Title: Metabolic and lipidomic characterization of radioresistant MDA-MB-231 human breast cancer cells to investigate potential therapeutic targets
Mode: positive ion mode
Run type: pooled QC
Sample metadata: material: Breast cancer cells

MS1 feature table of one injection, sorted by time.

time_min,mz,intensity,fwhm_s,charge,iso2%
0.58,579.9,2.3e4,3,-,-
0.58,769.5,2.1e4,2,-,-
0.58,1067.0,1.9e4,1,-,-
0.58,1037.0,3.3e4,3,1,-
0.58,579.5,2.3e4,7,-,-
0.58,1033.5,2.2e4,1,-,-
0.58,586.2,1.9e4,3,-,-
0.59,817.2,3.2e4,4,-,-
0.59,598.7,2.2e4,15,1,-
0.59,686.1,1.9e4,4,-,-
0.59,683.8,1.9e4,1,-,-
0.59,770.4,1.8e4,3,-,-
0.59,721.4,2.6e4,8,-,-
0.59,810.8,2.2e4,2,-,-
0.59,641.6,2.0e4,7,-,-
0.59,642.2,1.9e4,7,-,-
0.59,793.0,1.8e4,3,-,-
0.59,1034.3,2.7e4,10,-,-
0.59,564.5,2.6e4,1,-,-
0.59,1042.0,2.6e4,6,1,-
0.59,762.3,3.1e4,9,1,-
0.59,687.3,2.1e4,7,-,-
0.59,578.7,3.7e4,10,-,-
0.59,762.5,3.6e4,5,1,-
0.59,608.9,3.2e4,8,-,-
0.59,815.0,2.9e4,11,-,-
0.59,1037.0,2.6e4,3,-,-
0.59,746.1,2.4e4,2,-,-
0.59,684.0,2.4e4,6,-,-
0.59,600.4,2.3e4,7,-,-
0.59,836.5,2.2e4,6,-,-
0.59,1041.5,2.1e4,9,-,-
0.59,576.0,2.1e4,4,-,-
0.59,623.1,1.9e4,9,-,-
0.59,719.5,1.9e4,5,-,-
0.60,773.8,2.5e4,2,-,-
0.60,508.9,2.3e4,1,-,-
0.60,1056.4,2.2e4,3,1,-
0.60,687.9,2.0e4,5,-,-
0.60,816.8,3.4e4,16,-,-
0.60,985.4,3.3e4,9,1,-
0.60,611.3,2.6e4,2,-,-
0.60,504.5,2.6e4,4,-,-
0.60,794.5,2.4e4,6,-,-
0.60,798.9,2.3e4,5,-,-
0.60,772.7,2.3e4,7,-,-
0.60,1042.4,2.2e4,4,1,-
0.60,640.9,2.2e4,6,-,-
0.60,679.9,2.1e4,6,-,-
0.60,718.1,2.0e4,7,-,-
0.60,766.4,1.9e4,12,-,-
0.60,895.7,3.3e4,10,-,-
0.60,808.6,3.1e4,5,-,-
0.60,576.3,2.3e4,4,-,-
0.60,769.5,2.1e4,1,-,-
0.60,577.2,1.8e4,1,-,-
0.60,687.9,1.8e4,5,-,-
0.60,784.5,3.5e4,2,-,-
0.60,822.2,2.4e4,5,-,-
0.60,814.7,3.1e4,5,1,-
0.60,627.3,2.5e4,4,-,-
0.60,773.1,2.2e4,5,-,-
0.60,592.1,2.2e4,6,-,-
0.60,1016.0,2.0e4,2,-,-
0.60,1086.6,1.9e4,1,-,-
0.60,1045.1,1.8e4,3,-,-
0.61,1014.5,2.7e4,2,-,-
0.61,612.5,2.5e4,6,-,-
0.61,835.1,2.5e4,1,-,-
0.61,774.5,2.5e4,9,-,-
0.61,823.2,2.3e4,5,-,-
0.61,590.6,2.0e4,5,-,-
0.61,639.0,2.0e4,2,-,-
0.61,614.9,2.0e4,3,-,-
0.61,1041.1,1.9e4,9,1,-
0.61,1036.3,3.1e4,2,-,-
0.61,782.8,2.4e4,1,-,-
0.61,615.9,2.1e4,2,-,-
0.61,600.9,2.1e4,7,-,-
0.61,628.6,2.1e4,1,-,-
0.61,763.6,2.0e4,2,-,-
0.61,747.4,2.0e4,6,-,-
0.61,1060.8,1.9e4,2,-,-
0.61,592.8,3.4e4,8,-,-
0.61,797.2,2.7e4,5,-,-
0.61,806.6,2.4e4,2,-,-
0.61,631.0,2.2e4,10,1,-
0.61,1039.4,2.1e4,3,1,-
0.61,564.9,2.1e4,5,-,-
0.61,685.8,1.9e4,4,-,-
0.61,508.7,3.0e4,6,-,-
0.61,832.0,2.7e4,5,-,-
0.61,734.8,2.6e4,1,1,-
0.61,596.2,2.2e4,6,-,-
0.62,593.5,2.5e4,9,-,-
0.62,504.6,2.4e4,7,-,-
0.62,746.9,2.3e4,1,-,-
0.62,607.5,2.1e4,5,-,-
0.62,641.3,2.1e4,18,-,-
0.62,623.8,1.9e4,14,-,-
